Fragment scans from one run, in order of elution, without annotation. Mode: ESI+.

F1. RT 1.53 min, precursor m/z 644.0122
110.0745 12
136.0758 14
143.0817 9
159.0829 11
172.1137 8
230.1583 8
231.0966 9
246.1846 9
297.1369 9
335.6967 10
347.0551 9
373.1946 9
386.0296 9
391.1908 9
400.2206 10
424.0454 9
440.2303 9
449.9282 9
457.1907 9
468.1814 11
486.2282 22
497.1477 9
507.2132 8
519.5939 11
602.0320 10
624.3588 9
641.5167 10
644.0121 100

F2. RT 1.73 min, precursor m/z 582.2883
127.0882 28
136.0779 7
137.0807 7
141.0641 7
155.0826 9
168.1036 7
187.1075 35
226.1199 12
229.1471 8
240.1359 9
244.1350 12
244.1679 12
245.1293 11
252.1399 7
268.1263 13
301.1134 7
304.1218 7
327.1705 8
339.1668 10
357.1774 30
371.1693 8
396.1901 15
397.1826 11
414.2412 18
454.2312 100
455.2340 19
475.2188 7
582.2823 12

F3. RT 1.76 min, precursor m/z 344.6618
85.0271 16
86.0975 30
97.0284 21
110.0716 100
116.0688 10
118.0849 11
127.0380 15
144.0666 10
155.0829 12
157.0752 12
157.1348 20
183.1149 17
196.0651 12
199.1073 36
211.1093 11
213.0949 11
215.1386 11
227.1123 54
228.1368 10
229.1202 31
230.1181 14
238.1194 21
259.1316 15
265.0815 10
267.1031 13
282.1335 10
305.1582 12
322.1725 19

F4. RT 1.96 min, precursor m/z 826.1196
146.0614 4
188.0715 37
189.0750 3
205.0977 13
206.1013 2
622.0284 100
623.0322 15
624.0326 3

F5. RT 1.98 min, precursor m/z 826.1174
144.0793 2
146.0606 4
188.0715 35
189.0745 3
205.0981 13
206.1014 2
540.0050 4
622.0300 100
623.0288 12

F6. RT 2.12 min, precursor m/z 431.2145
86.0977 12
102.0563 10
146.0629 22
147.0880 8
155.0535 8
157.0961 27
166.0840 13
167.0887 9
168.0881 8
183.1131 12
185.0919 18
188.0719 100
189.0733 26
191.8886 8
196.0663 7
197.1335 7
203.1288 7
205.0986 17
207.1148 9
211.1076 9
227.1030 11
228.1265 7
229.1189 9
242.1153 14
255.1382 10
309.1694 8
357.0959 7
382.6917 9

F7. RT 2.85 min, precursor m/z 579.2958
86.0612 4
86.0968 6
116.0710 4
120.0826 6
141.1034 6
157.0972 4
167.0828 9
169.0967 8
183.1504 10
184.1098 5
185.0928 6
195.0797 4
209.1673 4
212.1043 16
229.1555 100
230.1579 16
238.1223 5
256.1311 10
302.1696 13
309.1460 8
310.1416 4
314.1535 4
332.1618 6
437.1710 5
440.2485 5
516.2152 5
534.2189 16
535.2216 6

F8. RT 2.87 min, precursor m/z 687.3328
84.0439 7
86.0977 9
120.0830 10
167.0829 8
184.1087 6
185.0910 6
189.0882 6
212.1008 26
213.1294 11
217.0843 21
226.1191 7
229.1564 100
230.1599 11
231.1608 5
263.1452 6
323.1696 14
331.1625 11
341.1762 6
385.1863 6
419.1916 6
428.2143 27
440.2512 13
534.2187 15
616.3304 9
638.3119 7
646.3556 7
647.3098 7
648.3041 7

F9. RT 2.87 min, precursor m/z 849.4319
86.0928 2
87.1001 3
120.0822 5
213.1278 2
226.1189 2
244.1292 16
245.1272 2
286.1379 2
341.1820 100
342.1864 18
343.1891 2
474.2164 6
475.2161 2
488.2527 6
521.2407 3
526.2850 2
530.7908 5
531.2831 5
539.7880 5
596.2924 2
605.3062 6
605.8112 2
645.3492 2
684.3467 10
685.3505 5
687.3595 3
847.4266 4
849.4341 5

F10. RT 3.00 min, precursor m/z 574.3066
86.0600 15
86.0977 28
88.0367 14
110.0718 37
111.0755 19
116.0719 96
120.0819 24
127.0891 16
142.0879 17
171.1134 18
183.1478 24
187.1089 100
197.1303 29
211.1466 28
215.1001 30
223.1561 30
230.1172 16
247.1461 14
251.1466 18
263.1468 20
326.2132 25
366.1829 22
398.1668 13
461.2850 18
479.2740 17
495.2243 22
544.2635 14
572.2792 22

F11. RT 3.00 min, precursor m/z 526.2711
86.0988 18
150.0905 17
155.0800 62
169.1326 20
171.1483 20
182.1204 30
197.1273 21
217.0845 15
217.1290 14
229.1552 100
231.1683 17
245.1365 15
246.1258 17
263.1401 18
280.1148 16
313.1503 17
341.1574 27
343.1627 25
344.1739 36
346.9337 15
361.1797 16
362.1760 20
371.2065 16
399.2022 21
425.2096 19
458.1627 15
478.2335 15
504.7324 15

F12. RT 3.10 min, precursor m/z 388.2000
84.0438 16
120.0832 46
166.0880 42
171.1481 100
172.1520 15
184.0186 14
197.1306 63
198.1317 19
229.1518 19
230.1398 16
262.1601 13
294.1889 18
297.1476 13
306.1546 13
318.1140 18
320.1464 25
348.1608 16
360.1733 14
360.6597 18
361.6661 29
362.1809 12
368.6705 44
369.1767 26
369.6842 16
370.1641 13
376.1502 14
377.6528 17
386.1812 13

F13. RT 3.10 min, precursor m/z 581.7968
86.0975 16
155.0797 11
171.1516 25
213.1209 18
235.1087 11
351.2002 12
396.2136 13
433.1931 25
433.6936 10
467.7471 12
468.2431 11
482.7253 9
483.2339 9
509.2613 10
509.7121 10
509.7637 9
523.2487 24
523.7570 15
526.2083 9
532.2648 38
532.6315 11
532.7603 49
535.7615 9
540.0021 8
558.2324 8
573.2698 10
573.7803 11
581.7956 100

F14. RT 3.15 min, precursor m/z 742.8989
116.0688 11
229.1568 10
235.1106 13
245.1146 100
246.1159 18
247.1429 7
440.1737 8
455.2721 14
461.2385 9
485.2068 10
486.2837 17
494.2460 11
496.3177 9
533.5870 8
536.2151 7
583.3235 33
584.3251 11
603.3077 8
622.0168 8
640.3578 15
641.6194 11
643.8177 10
655.8829 8
659.3134 13
672.3300 8
721.2289 9
721.3626 8
740.3423 8

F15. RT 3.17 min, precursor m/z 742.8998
86.0950 17
127.0505 8
129.1049 10
132.0112 9
147.1111 8
215.0976 9
215.1360 13
227.0971 8
242.1495 10
245.1137 100
313.1410 9
329.1820 10
372.1867 12
378.2166 9
378.7072 14
426.7380 22
455.2589 13
468.3400 8
517.1758 12
543.3289 11
582.8054 9
583.3197 14
584.3251 14
604.3355 15
640.3652 11
682.3992 10
735.8659 9
736.8615 10

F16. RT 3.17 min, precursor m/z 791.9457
86.0951 8
116.0733 10
129.0998 11
171.1510 9
212.1393 8
213.1243 100
214.1253 12
229.1564 6
243.1330 10
280.1926 11
327.1759 10
339.1593 8
391.2401 10
436.2303 9
513.8217 6
541.8156 7
593.9596 7
602.2900 7
620.3625 6
626.7957 6
638.3607 10
651.6164 7
674.3414 9
686.3356 8
694.2185 8
729.9307 7
757.9455 7
790.4043 8

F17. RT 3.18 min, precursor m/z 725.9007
86.0978 10
102.0586 5
169.1364 10
203.1205 5
230.1182 7
245.1151 100
246.1174 17
247.1180 6
292.1275 5
296.2022 9
310.1394 6
341.1688 4
355.1681 6
395.2630 9
396.2708 5
409.2049 6
426.2355 8
427.2716 7
455.2620 6
508.2738 5
509.2810 6
525.3019 14
583.3300 25
584.3256 12
606.3631 16
624.3655 12
625.3684 9
629.2142 5

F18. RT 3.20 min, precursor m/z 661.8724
86.0969 14
129.1076 4
148.0621 4
171.1125 5
197.1292 8
199.1046 5
199.1434 4
244.1459 4
245.1155 100
246.1151 11
296.1947 4
297.1807 6
298.1722 5
342.1798 7
355.1680 4
367.2721 4
397.2430 17
398.2484 7
455.2683 8
468.3200 10
473.2927 4
478.2976 7
496.3086 15
555.3104 4
583.3249 14
584.3300 19
593.3652 6
602.0220 4

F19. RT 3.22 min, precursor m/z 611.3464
86.0957 10
120.0834 6
148.0616 5
169.1348 11
195.1151 9
197.1290 11
241.1666 5
245.1141 100
246.1169 23
295.1800 9
296.1951 22
297.2040 6
342.1863 5
355.1624 6
393.2474 6
395.2649 10
396.2617 7
412.3369 6
427.2735 10
455.2644 24
456.2633 7
459.5624 6
492.3208 9
497.0972 5
583.3204 22
584.3234 12
608.8372 9
609.3431 7

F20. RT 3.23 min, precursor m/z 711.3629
86.0961 18
198.1055 11
216.0997 14
218.1333 17
226.1258 15
278.1490 10
279.1682 11
323.1780 26
331.1649 18
332.1660 11
428.2146 100
429.2215 23
434.8620 11
479.9187 10
498.2675 16
508.2536 14
526.2787 13
584.3851 11
599.3134 11
600.3152 13
618.2216 11
622.0267 13
655.3331 11
668.8581 10
674.3301 11
698.3844 21
699.3991 15
707.4443 16

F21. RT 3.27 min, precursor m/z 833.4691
212.1117 5
242.1425 5
245.1150 100
246.1194 13
286.1891 5
296.1959 5
343.1961 7
367.2732 7
426.2317 8
439.2060 4
455.2847 6
487.2771 5
532.2579 5
577.3052 5
583.3214 26
584.3215 9
644.3196 5
682.4016 4
699.2714 5
730.3886 8
737.4498 6
739.4243 8
800.3699 5
820.4949 7
823.3817 5
827.4349 36
828.4377 13
829.4415 8

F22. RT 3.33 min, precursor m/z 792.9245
183.1474 8
227.1038 18
229.1145 8
260.1557 8
342.1887 13
344.1809 100
345.1826 20
380.8928 10
463.1849 6
482.7682 7
556.8085 8
560.3017 8
576.9212 7
583.3263 12
584.3220 13
604.3354 14
604.8312 8
620.5779 8
640.3531 8
692.8680 9
705.3073 7
705.3919 8
709.6932 7
711.9705 6
727.4395 9
729.9403 8
790.3561 7
790.9012 11

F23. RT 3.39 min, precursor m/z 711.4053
86.0970 14
181.0997 6
198.1203 8
199.1081 22
227.1040 39
228.1066 11
229.1194 16
242.1529 7
247.1273 13
296.1975 6
298.1762 21
311.0757 8
326.1677 8
344.1829 100
345.1864 17
346.1870 8
346.2200 5
355.0431 4
397.2413 16
454.2385 8
455.2649 17
456.2697 5
496.3120 44
497.3141 9
555.3345 11
583.3276 34
584.3230 14
698.3947 5

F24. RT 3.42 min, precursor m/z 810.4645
120.0819 4
169.1429 2
171.0764 2
195.1129 4
197.1295 3
200.1359 3
228.1325 4
263.1395 22
264.1433 3
268.1282 2
308.2116 3
333.0629 2
335.1329 3
360.1922 100
361.1953 25
362.1935 8
442.0276 2
459.2633 6
461.2635 2
466.2656 2
467.2794 3
528.3067 3
537.2874 3
565.3372 4
606.8823 2
695.9766 2
732.9793 2
764.4358 2

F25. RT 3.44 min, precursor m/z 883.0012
195.1170 8
199.1108 7
229.1296 11
242.1479 9
298.1793 9
326.1701 7
344.1827 100
345.1870 23
395.2635 8
408.2178 8
426.2267 7
427.2737 10
428.2467 7
444.2453 14
455.2171 9
508.3498 8
557.9712 8
583.3224 41
588.8696 8
721.4235 7
739.4296 9
740.4360 8
764.2786 7
813.2787 7
820.4940 11
831.9665 7
838.5030 33
839.5048 28

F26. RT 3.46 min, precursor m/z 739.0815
86.0975 14
107.9730 13
136.0801 11
197.1315 21
238.0581 11
243.1074 11
245.1135 100
246.1211 25
346.2174 11
356.1917 21
399.2682 11
411.1839 15
427.2690 12
436.2214 11
456.2602 13
492.8567 12
537.2956 15
541.9691 12
583.3268 49
595.3308 12
630.8271 11
638.3511 23
644.0276 18
645.0167 17
662.0454 14
694.4186 21
736.9218 18
737.3476 16

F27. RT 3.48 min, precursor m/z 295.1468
88.0345 17
98.9841 9
102.9769 8
112.9903 9
113.0371 16
120.0821 100
122.0919 9
130.0675 19
131.0515 11
131.0753 12
139.0683 16
153.9549 11
160.0772 8
178.0474 11
200.0431 11
206.0374 9
208.0511 8
212.9463 10
220.8899 10
222.1272 14
223.1323 10
230.1385 11
235.0954 9
239.0805 9
259.1383 21
263.1087 8
267.1463 16
290.0782 7

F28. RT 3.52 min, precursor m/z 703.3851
86.0973 24
136.0774 10
183.1156 35
195.1087 15
200.1398 100
201.1454 13
211.1442 11
220.9313 11
228.1374 16
229.1359 14
245.1159 39
298.1870 11
313.1653 10
333.0665 11
368.6653 13
391.2088 11
409.2376 12
422.8496 13
425.2023 22
425.7253 25
517.3190 15
551.2786 12
610.1823 14
644.0200 60
645.0384 15
653.3979 10
687.6868 13
700.8799 15

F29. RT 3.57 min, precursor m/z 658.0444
86.0947 12
123.0399 11
197.1335 19
198.1002 10
209.0906 11
216.9270 11
233.1238 11
245.1133 100
296.1892 13
320.8783 11
323.1823 13
326.2001 14
342.1802 16
356.1593 13
415.7482 12
421.2975 10
424.7611 14
427.2705 13
467.2859 15
481.2396 13
528.6719 11
540.7206 12
555.3173 11
584.3342 12
601.8324 12
602.1063 13
650.3328 13
650.3920 15

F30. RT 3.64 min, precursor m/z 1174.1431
245.1125 19
344.1813 100
437.8831 9
584.3258 9
632.6187 10
643.9504 9
644.0121 9
779.2410 8
827.4322 10
900.4174 9
901.9089 8
926.4945 25
927.5123 50
928.5010 19
943.5500 9
947.9323 9
964.0132 11
984.4247 8
1002.6605 8
1014.2382 13
1019.5206 8
1024.6360 8
1025.5802 10
1025.8164 8
1062.7316 8
1080.8278 9
1166.8729 9
1170.2024 8

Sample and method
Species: Prevotella melaninogenica
Mass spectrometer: maXis
Sample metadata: method: polar C18 reverse phase, positive ESI, maXis Q-ToF; material: bacterial culture; time: 72 h anaerobic incubation; medium: reinforced clostridial medium with bile salts; strain: Prevotella melaninogenica D18; extract: methanol
Dataset: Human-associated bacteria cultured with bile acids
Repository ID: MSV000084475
